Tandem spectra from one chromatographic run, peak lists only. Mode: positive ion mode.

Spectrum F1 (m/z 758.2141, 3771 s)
Ion m/z: 149.044,167.055,184.073,221.083,225.042,239.094,281.050,285.009,299.061,341.017,344.975,355.069,359.027,415.035,429.088,475.002,503.106
relative abundance: 58.0,17.7,32.0,33.3,28.5,21.6,52.5,13.6,100.0,30.7,17.1,38.4,68.9,45.5,15.9,5.3,4.7

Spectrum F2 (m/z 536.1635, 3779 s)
Ion m/z: 149.045,167.055,221.084,223.063,239.094,281.051,299.061,326.965,341.017,344.975,359.028,415.036
relative abundance: 50.1,15.9,9.7,10.3,6.6,59.1,100.0,4.6,8.0,21.2,15.1,45.7

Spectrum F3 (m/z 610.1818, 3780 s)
Ion m/z: 149.044,167.055,221.083,239.094,281.050,285.009,299.061,344.975,355.069,400.983,415.035,418.994
relative abundance: 16.0,4.4,27.2,16.7,12.0,28.1,21.9,4.8,100.0,10.0,9.9,7.0

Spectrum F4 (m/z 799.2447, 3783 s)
Ion m/z: 162.954,184.073,741.701,781.763
relative abundance: 6.4,100.0,5.3,4.9

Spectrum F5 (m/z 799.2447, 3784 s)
Ion m/z: 184.164,547.498,548.492,659.758,712.150,715.564,737.970,739.369,740.131,740.818,741.724,742.894,757.779,763.919,764.928,781.976,782.995,783.823
relative abundance: 29.3,30.6,12.3,31.4,15.1,17.4,17.9,8.1,9.8,32.5,50.0,24.1,29.0,9.9,7.7,92.3,100.0,12.7

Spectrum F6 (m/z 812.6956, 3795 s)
Ion m/z: 120.966,146.982,184.073,207.997,605.549,627.523
relative abundance: 5.7,11.1,100.0,38.1,11.9,7.0

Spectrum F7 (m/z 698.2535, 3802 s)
Ion m/z: 149.045,167.055,207.032,221.084,225.042,239.094,281.051,295.102,299.061,311.294,312.297,313.113,355.069,369.121
relative abundance: 62.7,18.7,5.1,100.0,86.9,64.5,31.3,42.8,53.1,15.0,11.9,8.4,10.6,19.1

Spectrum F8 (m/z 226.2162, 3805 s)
Ion m/z: 86.114,123.151,141.055,150.108,155.152,166.110,167.132,168.115,184.147,208.188,209.198
relative abundance: 31.2,11.1,29.9,22.3,5.1,90.3,100.0,5.1,6.4,37.0,19.3

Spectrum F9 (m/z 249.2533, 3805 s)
Ion m/z: 118.122,132.138
relative abundance: 38.2,100.0

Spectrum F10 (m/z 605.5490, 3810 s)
Ion m/z: 264.315,265.300,340.405,341.383,574.848,575.811,586.737,587.729
relative abundance: 46.6,40.0,4.5,4.5,4.0,13.1,31.4,100.0

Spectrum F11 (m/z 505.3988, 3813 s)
Ion m/z: 281.025,282.080,283.266,379.391,417.311,428.382,429.379,443.469,445.421,447.485,469.495,470.351,473.501,486.592,487.455,488.412,496.097,497.024
relative abundance: 17.8,14.5,7.4,10.4,14.2,10.0,7.8,8.7,23.4,22.7,10.0,7.3,9.0,9.8,100.0,26.3,6.9,30.9

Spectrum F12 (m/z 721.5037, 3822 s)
Ion m/z: 184.025,580.730,594.458,605.674,606.660,623.694,642.579,645.698,647.508,660.648,661.555,663.615,675.937,685.779,686.846,702.892,703.749,704.817
relative abundance: 49.6,7.0,7.9,6.4,11.0,7.9,6.2,9.3,6.5,10.1,28.9,18.4,11.0,16.2,22.7,50.2,100.0,25.8

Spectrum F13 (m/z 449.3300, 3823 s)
Ion m/z: 85.082,141.126,149.011,289.268,290.293,291.195,307.253,309.311,333.338,351.227,389.413,391.398,417.490,430.498,431.377,432.337,433.092,440.713
relative abundance: 14.2,71.7,7.2,44.5,73.1,100.0,9.6,21.6,7.3,9.3,10.4,7.1,6.6,8.2,92.6,19.4,24.4,6.7

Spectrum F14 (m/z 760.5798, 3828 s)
Ion m/z: 184.013,281.020,282.038,283.046,429.158,430.135,431.145,503.120,504.206,505.162,619.692,741.854,742.826,743.724
relative abundance: 100.0,10.7,5.8,8.2,5.2,4.6,7.0,7.8,6.4,15.1,18.1,9.2,17.6,10.3

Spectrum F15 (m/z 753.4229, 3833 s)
Ion m/z: 340.015,361.386,379.398,736.274
relative abundance: 18.5,33.7,100.0,47.4

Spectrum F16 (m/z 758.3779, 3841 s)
Ion m/z: 149.044,184.073,221.083,225.042,239.094,281.049,285.008,299.061,341.017,344.975,355.068,359.027,415.035,429.083,758.380
relative abundance: 15.4,100.0,9.1,8.6,5.3,15.2,4.9,26.4,9.3,5.1,10.5,18.6,14.3,4.6,21.7

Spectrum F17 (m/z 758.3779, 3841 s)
Ion m/z: 184.095,221.186,281.047,341.034,355.200,415.165,420.382,429.232,503.186,505.378,697.933,698.793,699.719,700.862,721.917,739.839,740.896,741.747
relative abundance: 30.3,5.4,90.7,13.2,15.5,6.8,11.3,47.3,100.0,6.9,7.4,13.2,11.9,4.3,6.8,46.3,59.3,12.0

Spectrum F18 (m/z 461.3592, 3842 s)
Ion m/z: 99.091,113.126,141.110,149.069,155.141,289.190,303.119,307.177,321.284,425.504,426.403,442.477,443.469,444.262,452.949
relative abundance: 22.9,4.4,65.1,6.5,46.8,96.0,100.0,36.1,26.7,4.3,4.2,4.2,28.9,11.1,5.7

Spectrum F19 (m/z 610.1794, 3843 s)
Ion m/z: 149.044,167.055,221.083,239.094,281.050,285.009,299.061,344.975,355.069,400.983,415.035,418.994
relative abundance: 15.9,4.5,25.2,16.2,11.9,27.3,21.4,4.5,100.0,9.9,9.8,7.0

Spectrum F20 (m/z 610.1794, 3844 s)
Ion m/z: 221.088,281.056,355.129,371.156,577.175
relative abundance: 4.4,5.0,100.0,5.7,4.9

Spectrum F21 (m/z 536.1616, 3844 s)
Ion m/z: 149.044,167.055,221.083,223.063,239.094,281.050,299.061,341.017,344.975,359.027,415.035
relative abundance: 47.6,15.9,10.2,9.1,6.3,58.0,100.0,7.6,20.9,13.8,43.8

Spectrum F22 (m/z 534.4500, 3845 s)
Ion m/z: 95.085,109.101,123.117,296.330,349.786,389.660,405.862,510.903,511.825,521.854
relative abundance: 63.9,100.0,42.8,31.9,27.8,27.8,26.5,31.0,35.6,29.8

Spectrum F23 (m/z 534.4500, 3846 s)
Ion m/z: 241.108,329.170,345.409,447.367,460.441,474.255,475.497,476.542,492.480,498.789,499.816,502.543,506.800,515.833,516.549,517.434,525.359,526.130
relative abundance: 5.8,7.7,5.0,6.0,5.1,12.7,17.4,12.3,12.6,11.9,5.5,6.8,4.7,14.4,100.0,56.7,13.7,14.6

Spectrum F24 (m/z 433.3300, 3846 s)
Ion m/z: 98.984,208.952,210.949,320.918,322.915
relative abundance: 100.0,24.3,32.1,5.3,5.6

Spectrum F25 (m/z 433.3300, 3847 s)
Ion m/z: 85.065,99.135,127.094,141.122,148.991,210.938,275.238,289.090,293.274,307.249,319.039,320.943,321.947,322.921,323.972,345.053,415.398,416.337
relative abundance: 13.8,7.4,37.6,27.9,9.5,9.8,41.4,59.0,18.9,12.9,10.2,100.0,7.5,77.8,7.9,6.4,39.7,25.0

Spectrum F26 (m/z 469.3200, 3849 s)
Ion m/z: 329.179,409.308,411.299,451.222,452.432,460.749,461.464
relative abundance: 71.9,18.2,12.4,100.0,65.6,18.3,15.1

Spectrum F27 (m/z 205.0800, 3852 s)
Ion m/z: 88.008,93.102,107.042,122.979,135.027,144.161,147.028,148.980,161.174,162.030,163.157,164.013,173.139,177.142,187.182,188.107
relative abundance: 7.0,4.0,5.7,7.7,14.9,5.8,20.9,94.4,10.9,5.7,100.0,70.0,7.9,38.5,93.2,9.8

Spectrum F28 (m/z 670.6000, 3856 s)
Ion m/z: 283.282,312.221,397.275,414.291,482.514,523.432,552.745,553.717,573.660,610.509,612.781,627.591,634.657,635.636,637.264,651.755,652.700,653.626
relative abundance: 6.6,5.3,11.2,7.2,4.8,4.8,6.8,41.3,7.3,4.9,5.5,5.2,5.4,6.7,6.6,7.7,100.0,31.9

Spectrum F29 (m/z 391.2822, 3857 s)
Ion m/z: 71.090,113.109,148.983,167.052,261.065,279.155
relative abundance: 8.2,31.9,92.5,17.4,19.7,100.0

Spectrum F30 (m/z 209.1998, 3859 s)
Ion m/z: 100.099,135.161,139.146,149.105,151.178,163.190,167.063,181.186,182.190,191.069
relative abundance: 7.0,6.8,10.5,47.9,5.0,7.5,28.5,4.4,29.0,100.0

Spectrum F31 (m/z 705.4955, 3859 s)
Ion m/z: 327.077,453.218,579.357,705.498
relative abundance: 20.1,57.5,100.0,82.9

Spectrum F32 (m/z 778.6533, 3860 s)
Ion m/z: 95.085,146.981,184.073,392.389,614.623,654.613
relative abundance: 5.3,55.8,14.6,6.2,9.6,100.0

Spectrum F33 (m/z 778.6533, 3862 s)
Ion m/z: 392.404,654.748,655.770,743.745,760.775,761.763
relative abundance: 4.5,100.0,13.0,65.8,15.2,16.4

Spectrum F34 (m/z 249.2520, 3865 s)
Ion m/z: 118.122,132.138
relative abundance: 37.0,100.0

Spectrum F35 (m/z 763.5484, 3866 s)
Ion m/z: 184.073,185.076
relative abundance: 100.0,15.1

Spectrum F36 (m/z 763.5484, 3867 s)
Ion m/z: 184.077,185.084,493.421,507.388,577.713,578.744,665.818,689.661,702.923,703.787,705.331,715.880,727.832,728.845,744.821,745.873,746.799,747.729
relative abundance: 100.0,9.5,18.7,13.8,13.4,61.2,11.0,8.9,8.9,25.6,18.8,8.7,16.1,11.6,22.5,68.7,28.3,19.0

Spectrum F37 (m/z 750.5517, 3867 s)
Ion m/z: 184.073,185.076,186.078,579.353,626.588,705.500
relative abundance: 100.0,20.4,10.0,9.2,7.9,31.1

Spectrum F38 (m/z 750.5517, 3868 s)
Ion m/z: 184.050,364.227,387.140,390.366,392.268,609.669,626.784,652.737,663.458,665.157,674.653,690.740,692.637,705.648,714.710,715.703,732.716,733.691
relative abundance: 13.0,22.3,18.4,22.2,8.1,10.8,23.8,6.5,8.7,12.9,6.3,23.9,7.9,100.0,10.7,18.5,57.8,26.8

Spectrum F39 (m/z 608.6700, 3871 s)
Ion m/z: 297.357,496.437,548.444,549.449,551.530,552.478,573.591,590.798,591.716
relative abundance: 4.5,5.5,6.2,7.4,9.7,63.3,6.2,100.0,66.6

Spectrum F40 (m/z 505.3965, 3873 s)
Ion m/z: 123.106,209.151,281.134,284.234,333.389,343.076,417.412,441.291,443.732,444.501,445.462,449.342,459.957,486.656,487.517,488.576,496.359,497.097
relative abundance: 7.6,7.0,15.8,7.0,7.6,8.1,12.3,8.3,8.3,9.6,10.1,7.5,10.2,8.0,100.0,19.3,8.4,29.0

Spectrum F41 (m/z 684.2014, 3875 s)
Ion m/z: 132.138,149.044,167.055,221.083,223.063,225.042,239.094,281.050,285.009,299.061,341.017,355.069,359.027,400.984,418.993,429.087,475.001,552.606
relative abundance: 5.8,27.3,8.5,31.4,6.7,29.3,21.5,10.6,19.9,18.1,49.4,57.7,100.0,9.6,5.6,33.5,5.9,39.9

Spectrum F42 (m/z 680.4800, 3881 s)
Ion m/z: 424.468,568.552,580.624,593.634,595.458,603.642,606.417,608.498,620.399,621.884,622.799,624.473,632.967,644.661,645.524,661.523,662.666,663.554
relative abundance: 8.0,8.1,4.5,6.0,5.9,4.7,4.4,5.0,7.4,7.8,16.6,29.4,5.8,12.7,18.0,8.3,100.0,49.7

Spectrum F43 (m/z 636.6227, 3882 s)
Ion m/z: 576.693,578.515,581.381,600.791,601.766,604.828,606.579,617.720,618.765,619.758
relative abundance: 5.7,7.1,7.8,5.8,12.9,6.1,4.7,4.0,100.0,38.8

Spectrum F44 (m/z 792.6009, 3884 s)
Ion m/z: 90.059,121.028,167.036,184.073,185.077,186.077,246.191,322.264,398.490,423.824,527.876,559.388,594.912,668.626,679.443,680.840,769.692
relative abundance: 5.0,6.3,4.8,100.0,12.7,7.2,4.8,4.4,4.2,4.9,5.0,4.4,5.5,9.8,4.3,4.6,4.1

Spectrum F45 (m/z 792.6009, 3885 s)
Ion m/z: 536.644,552.608,605.718,606.642,607.767,612.948,633.072,651.747,668.830,715.828,732.096,732.816,733.775,735.080,756.661,762.782,774.744,775.755
relative abundance: 10.0,10.6,16.1,25.3,82.8,9.7,9.3,55.9,18.0,12.4,14.4,31.4,19.2,12.6,15.5,59.2,100.0,26.5

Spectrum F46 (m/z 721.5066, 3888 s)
Ion m/z: 184.073,185.077,327.076,453.217,454.221,455.223,467.234,468.238,579.358,580.362,593.370,594.376,595.381
relative abundance: 100.0,9.4,5.1,13.5,22.2,4.3,6.1,8.6,6.2,25.7,9.9,46.7,9.0

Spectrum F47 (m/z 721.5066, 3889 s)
Ion m/z: 184.086,453.409,454.486,455.551,579.639,580.522,581.463,593.581,594.538,595.648,606.748,623.587,645.495,661.700,663.753,702.902,703.867,704.893
relative abundance: 18.8,6.4,13.9,5.9,11.4,41.5,12.0,29.6,100.0,26.7,10.6,7.4,5.6,15.1,5.2,37.1,72.2,19.2

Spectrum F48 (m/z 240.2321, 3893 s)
Ion m/z: 141.043,164.125,180.106,181.177,182.163,223.258
relative abundance: 12.5,12.7,10.3,100.0,6.9,14.8

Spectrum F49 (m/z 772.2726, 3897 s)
Ion m/z: 149.044,167.055,184.073,207.032,209.011,221.084,225.042,227.021,239.094,281.050,295.102,299.061,313.113,355.069,369.121
relative abundance: 61.4,20.4,46.3,4.8,4.4,100.0,85.0,4.2,66.9,30.2,33.6,53.6,7.9,12.4,16.1

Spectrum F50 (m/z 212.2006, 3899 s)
Ion m/z: 86.106,123.082,141.162,150.188,152.165,153.184,155.139,166.144,167.186,168.193,184.147,194.243,195.194
relative abundance: 100.0,27.3,65.6,6.6,79.9,45.1,5.8,8.9,4.8,4.1,6.8,58.2,52.9

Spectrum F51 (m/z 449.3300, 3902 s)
Ion m/z: 85.059,99.113,100.125,141.172,290.237,291.234,307.274,308.332,309.311,319.327,335.351,361.390,389.240,393.308,403.662,431.444,432.435,433.216
relative abundance: 13.4,8.3,6.1,52.7,55.8,60.5,9.1,19.8,29.8,9.5,6.8,8.9,19.0,9.1,7.0,100.0,18.9,15.9

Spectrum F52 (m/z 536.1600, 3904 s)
Ion m/z: 281.096,503.211,519.188
relative abundance: 20.4,36.0,100.0

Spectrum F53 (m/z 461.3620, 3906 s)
Ion m/z: 99.063,113.135,141.083,149.052,155.145,255.185,289.131,303.226,307.149,321.222,401.460,403.392,405.352,443.445,444.428
relative abundance: 28.3,9.1,62.8,5.7,46.9,5.4,100.0,78.6,30.1,25.3,7.6,10.2,4.3,36.6,4.7

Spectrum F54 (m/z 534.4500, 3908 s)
Ion m/z: 348.194,408.733,436.515,456.358,474.252,475.232,476.541,477.510,490.596,492.513,498.973,499.593,503.419,506.651,515.708,516.520,517.443,526.112
relative abundance: 9.1,7.0,6.0,7.0,14.5,7.9,9.0,13.4,8.2,11.5,18.4,13.8,7.8,7.7,17.2,100.0,58.1,7.8

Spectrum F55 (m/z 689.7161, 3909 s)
Ion m/z: 151.071,179.211,193.169,431.166,432.215,433.164,434.190,487.475,615.749,627.637,629.586,631.736,632.546,653.835,655.213,671.688,672.651,673.609
relative abundance: 11.0,6.0,17.4,5.7,6.5,12.0,8.7,5.5,8.7,8.3,23.9,11.0,5.7,21.4,5.3,100.0,40.8,10.3

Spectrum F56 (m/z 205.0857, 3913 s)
Ion m/z: 111.135,133.079,147.174,149.134,164.078,169.116,177.216,180.832,187.216
relative abundance: 6.9,4.8,22.9,100.0,76.3,6.6,59.7,4.5,77.9

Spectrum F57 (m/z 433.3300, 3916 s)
Ion m/z: 98.984,208.952,210.949
relative abundance: 100.0,10.8,13.9

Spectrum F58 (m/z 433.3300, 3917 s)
Ion m/z: 85.072,99.088,127.091,141.169,149.090,208.966,210.986,275.115,289.083,293.219,307.194,318.920,320.928,321.993,322.962,345.222,415.387,416.336
relative abundance: 9.6,11.8,29.7,28.7,8.2,6.2,12.4,54.5,55.0,12.7,15.8,15.8,100.0,10.1,79.2,6.6,36.4,17.7

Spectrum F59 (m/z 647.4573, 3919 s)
Ion m/z: 347.254,385.277,441.360,442.398,587.649,589.645,591.528,611.592,628.855,629.702,630.658
relative abundance: 6.9,9.8,100.0,5.2,11.5,4.8,27.8,5.2,6.3,36.6,15.9

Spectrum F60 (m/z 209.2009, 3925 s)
Ion m/z: 100.106,121.103,135.178,139.138,149.003,151.198,152.149,153.198,163.172,167.080,182.150,191.118,192.203
relative abundance: 4.8,5.6,6.0,20.4,47.4,9.6,7.3,13.6,5.1,35.3,32.7,100.0,11.5

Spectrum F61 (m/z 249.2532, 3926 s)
Ion m/z: 118.122,132.138
relative abundance: 36.5,100.0

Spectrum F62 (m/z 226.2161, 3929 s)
Ion m/z: 100.129,150.141,166.147,167.170,180.203,208.181,209.243
relative abundance: 26.1,20.8,60.4,100.0,4.5,24.3,18.4

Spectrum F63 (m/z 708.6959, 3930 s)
Ion m/z: 375.258,411.459,582.404,605.630,621.615,631.660,632.745,645.813,648.356,649.547,650.739,655.620,663.428,672.848,673.774,690.092,690.732,691.757
relative abundance: 9.3,7.7,12.1,10.5,8.1,9.3,27.7,9.4,19.0,11.7,73.0,7.9,90.3,12.9,27.5,12.5,100.0,88.2

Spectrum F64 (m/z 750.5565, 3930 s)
Ion m/z: 106.890,132.963,152.924,163.830,176.143,184.073,185.077,186.077,230.772,264.268,345.398,364.858,365.671,553.911,607.315,695.436
relative abundance: 6.9,4.9,5.8,5.4,6.5,100.0,25.8,11.3,6.3,12.4,5.6,5.4,5.7,6.6,7.0,5.6

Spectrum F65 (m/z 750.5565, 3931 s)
Ion m/z: 183.984,364.442,387.370,390.441,612.542,626.717,632.893,662.912,677.063,690.820,691.757,692.645,705.022,714.664,715.788,731.962,732.797,733.817
relative abundance: 9.0,26.3,13.3,23.9,12.5,15.7,28.3,10.2,9.5,23.9,11.4,9.5,11.9,12.3,47.1,12.7,100.0,49.8

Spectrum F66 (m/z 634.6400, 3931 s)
Ion m/z: 252.268,253.271,264.268,265.271,266.273,282.279,283.282,284.284,368.388,616.634
relative abundance: 10.9,11.7,72.0,100.0,28.4,13.2,19.5,6.8,8.7,5.6

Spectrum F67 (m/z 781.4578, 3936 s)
Ion m/z: 340.006,389.425,407.429,764.302
relative abundance: 14.1,40.4,100.0,34.1

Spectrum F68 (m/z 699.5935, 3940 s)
Ion m/z: 269.260,357.299,375.283,429.351,680.945,681.731
relative abundance: 5.3,45.3,14.4,100.0,6.5,58.1

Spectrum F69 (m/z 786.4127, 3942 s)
Ion m/z: 183.997,392.390,448.318,533.382,699.828,712.907,725.955,726.673,727.753,728.902,742.909,743.867,744.974,750.117,751.946,767.860,768.858,769.818
relative abundance: 100.0,10.5,18.3,11.8,9.9,8.0,29.5,36.4,20.4,13.7,8.8,6.5,8.0,7.7,12.2,96.9,86.5,16.4

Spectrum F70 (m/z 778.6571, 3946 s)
Ion m/z: 144.146,146.981,177.970,184.073,185.076,271.048,372.065,385.896,387.288,654.614,755.891
relative abundance: 4.2,17.8,4.6,39.6,8.5,7.7,4.3,4.3,13.4,100.0,4.0

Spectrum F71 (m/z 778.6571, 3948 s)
Ion m/z: 654.774,731.697,743.763,760.901,761.781
relative abundance: 23.0,5.5,100.0,15.5,16.2

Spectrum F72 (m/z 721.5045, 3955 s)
Ion m/z: 184.162,397.307,533.559,580.562,594.497,595.507,601.843,606.684,636.655,658.734,661.436,663.614,677.345,685.766,686.680,702.807,703.759,704.706
relative abundance: 8.2,42.0,8.0,14.7,12.6,9.8,6.8,9.4,6.3,9.0,45.1,16.9,8.1,17.3,16.8,58.0,100.0,40.5

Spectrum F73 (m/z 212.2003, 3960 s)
Ion m/z: 86.090,100.065,123.119,124.095,127.152,136.098,141.172,152.078,153.129,155.147,166.098,169.188,170.220,194.172,195.159
relative abundance: 100.0,44.3,4.5,5.9,4.4,5.9,57.7,61.1,43.7,6.3,12.4,14.0,7.2,44.8,27.8

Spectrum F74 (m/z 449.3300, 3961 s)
Ion m/z: 99.109,141.110,143.147,149.035,289.162,290.231,291.165,307.322,308.324,309.343,335.332,389.249,391.396,403.484,413.397,431.423,432.307,433.303
relative abundance: 12.0,47.5,10.7,6.4,33.6,66.0,66.7,12.4,15.0,22.9,6.4,7.5,9.8,7.5,10.4,100.0,19.5,14.8

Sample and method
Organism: Homo sapiens
MS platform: LTQ Orbitrap Velos
Preparation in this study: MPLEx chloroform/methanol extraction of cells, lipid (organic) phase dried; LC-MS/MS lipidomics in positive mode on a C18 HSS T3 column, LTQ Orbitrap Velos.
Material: primary lung fibroblasts
Treatment: icMERS-CoV infection
Method: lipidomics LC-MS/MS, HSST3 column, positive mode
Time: 36 h
Title: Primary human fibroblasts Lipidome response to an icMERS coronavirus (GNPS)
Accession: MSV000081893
